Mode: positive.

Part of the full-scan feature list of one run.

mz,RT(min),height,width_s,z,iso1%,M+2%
223.982,0.70,3.6e2,4,-,-,-
182.959,0.70,3.4e2,4,-,-,-
112.010,0.70,2.6e2,4,1,6,-
200.969,0.70,2.6e2,4,-,-,-
640.832,0.70,1.9e2,2,-,-,-
639.833,0.70,1.4e2,3,-,-,-
638.829,0.70,1.3e2,3,-,-,-
641.825,0.70,1.2e2,3,-,-,-
184.959,0.70,1.1e2,5,-,-,-
669.784,0.70,1.1e2,3,1,67,-
382.907,0.70,1.1e2,3,-,-,-
110.005,0.71,7.5e2,2,-,-,-
111.013,0.71,2.7e2,4,-,-,-
140.963,0.71,2.4e2,4,-,-,-
213.911,0.71,2.1e2,4,-,-,-
254.934,0.71,1.9e2,3,-,-,-
114.992,0.71,1.4e2,4,-,-,-
413.853,0.71,1.3e2,3,-,-,-
225.980,0.71,1.3e2,4,-,-,-
224.985,0.71,1.3e2,3,-,-,-
183.962,0.71,1.2e2,3,-,-,-
128.022,0.71,1.2e2,4,-,-,-
299.886,0.71,9.5e1,3,-,-,-
672.777,0.71,8.0e1,3,-,-,-
201.971,0.71,8.0e1,4,-,-,-
231.917,0.71,7.6e1,4,-,-,-
444.805,0.71,6.7e1,3,-,-,-
414.857,0.71,6.6e1,3,-,-,-
112.971,0.72,8.8e1,4,-,-,-
202.969,0.72,7.9e1,3,-,-,-
255.936,0.72,6.6e1,3,-,-,-
151.036,0.73,1.0e2,5,-,-,-
320.852,0.75,4.3e2,2,-,-,-
510.750,0.77,1.8e2,3,-,-,-
846.552,0.77,1.1e2,3,-,-,-
764.595,0.77,7.3e1,3,-,-,-
1234.336,0.77,6.3e1,3,-,-,-
1350.264,0.77,6.0e1,2,-,-,-
610.671,0.78,2.1e2,3,-,-,-
948.477,0.78,1.8e2,3,-,-,-
